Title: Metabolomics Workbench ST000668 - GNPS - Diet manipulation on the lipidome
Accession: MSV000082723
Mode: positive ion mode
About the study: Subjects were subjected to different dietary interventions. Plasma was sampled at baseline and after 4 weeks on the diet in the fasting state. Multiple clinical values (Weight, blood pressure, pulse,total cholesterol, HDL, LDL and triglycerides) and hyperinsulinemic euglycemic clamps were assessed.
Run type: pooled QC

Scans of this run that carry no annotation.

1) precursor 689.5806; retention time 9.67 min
{"ms2": [[689.576, 100], [492.403, 57], [369.353, 46], [149.022, 36], [321.241, 25], [623.516, 23], [167.032, 22], [241.086, 18], [436.344, 18], [391.282, 17], [199.075, 17], [475.297, 15], [567.459, 10], [511.361, 10], [679.575, 9], [297.149, 9], [419.235, 7], [567.421, 6], [307.104, 6], [191.064, 6], [511.388, 6], [413.267, 5]]}

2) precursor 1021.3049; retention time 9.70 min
{"ms2": [[980.276, 100], [1021.301, 40], [963.727, 22], [429.087, 9], [503.107, 8], [299.060, 6], [355.068, 5], [980.749, 4], [59.062, 4], [918.746, 3], [359.028, 3], [883.769, 3], [655.487, 2], [239.094, 2], [291.231, 2]]}

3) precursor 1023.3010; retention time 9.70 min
{"ms2": [[980.276, 100], [1021.303, 98], [1023.303, 96], [963.728, 21], [1021.786, 14], [59.062, 7], [429.088, 5], [503.104, 4], [918.738, 3], [918.809, 3], [980.750, 2]]}

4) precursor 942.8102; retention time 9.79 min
{"ms2": [[897.692, 100], [892.732, 33], [933.767, 30], [621.484, 21], [623.500, 19], [907.768, 15], [597.484, 15], [925.735, 13], [605.547, 8], [337.274, 5], [645.483, 4], [647.501, 4], [875.703, 4], [625.512, 3], [595.470, 3], [285.221, 3], [933.662, 2], [886.748, 2], [573.485, 2]]}

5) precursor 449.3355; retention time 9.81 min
{"ms2": [[429.371, 100], [367.334, 87], [59.063, 77], [165.090, 39], [219.055, 24], [237.063, 22], [195.020, 20], [159.113, 15], [199.144, 15], [237.101, 14], [449.339, 14], [279.105, 13], [195.053, 13], [279.086, 12], [149.021, 11], [205.118, 11], [177.041, 11], [163.113, 10], [177.080, 8], [145.099, 7], [279.152, 7], [173.137, 6]]}

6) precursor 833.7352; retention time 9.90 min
{"ms2": [[830.717, 100], [833.727, 68], [818.718, 56], [573.484, 35], [521.453, 33], [547.469, 27], [601.514, 18], [59.062, 15], [519.437, 15], [545.449, 13], [533.451, 11], [575.497, 11], [535.468, 11], [559.468, 8], [571.468, 7], [801.693, 6], [813.695, 6], [585.476, 4], [184.072, 4], [531.434, 4], [549.486, 3], [561.492, 3]]}

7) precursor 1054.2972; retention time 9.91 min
{"ms2": [[1054.295, 100], [923.709, 23], [899.708, 16], [355.069, 9], [923.775, 9], [959.778, 6], [429.087, 5], [503.106, 4], [299.061, 3], [909.759, 3], [239.094, 2], [1037.266, 1], [577.125, 1], [359.028, 1], [415.036, 1], [295.102, 1], [281.051, 1], [221.084, 1], [1050.905, 1], [369.118, 1]]}

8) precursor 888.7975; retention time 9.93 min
{"ms2": [[888.790, 100], [862.750, 47], [859.744, 27], [551.502, 20], [577.518, 20], [88.113, 19], [844.736, 18], [575.503, 15], [601.517, 11], [547.470, 8], [573.486, 6], [603.534, 6], [871.731, 4], [599.498, 4], [845.721, 3], [827.708, 3], [549.483, 3], [589.481, 2], [545.459, 1], [571.472, 1]]}

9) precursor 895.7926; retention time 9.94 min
{"ms2": [[878.729, 100], [598.491, 94], [600.506, 82], [888.788, 45], [597.487, 45], [599.502, 40], [596.474, 17], [862.736, 16], [574.490, 14], [601.517, 14], [577.517, 13], [602.521, 12], [573.485, 11], [859.743, 9], [575.502, 9], [595.470, 8], [860.717, 8], [892.881, 7], [624.505, 6], [844.733, 5], [261.221, 5], [603.527, 5]]}

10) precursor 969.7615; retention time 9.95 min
{"ms2": [[944.768, 100], [969.770, 29], [599.501, 18], [623.501, 17], [647.503, 10], [927.738, 7], [597.486, 3], [337.274, 3], [649.515, 3], [624.508, 2], [625.516, 2]]}

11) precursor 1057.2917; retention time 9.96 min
{"ms2": [[1057.295, 100], [944.768, 36], [969.772, 32], [623.502, 5], [355.070, 4], [599.502, 4], [356.070, 3], [647.502, 3], [357.068, 3], [299.062, 2], [624.505, 2], [927.743, 2], [430.089, 2], [648.505, 2], [429.087, 2], [431.086, 2], [1040.266, 2], [505.103, 1], [504.107, 1], [239.095, 1], [506.106, 1], [300.062, 1]]}

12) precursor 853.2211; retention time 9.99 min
{"ms2": [[853.229, 100], [548.770, 44], [549.775, 26], [612.882, 25], [613.887, 12], [184.072, 9], [547.762, 4], [550.784, 3], [599.500, 3], [571.472, 2], [611.873, 2], [597.480, 2], [835.679, 2], [771.641, 2], [836.674, 1], [575.511, 1], [614.893, 1], [850.954, 1], [766.572, 1], [549.479, 1], [573.488, 1], [572.461, 1]]}
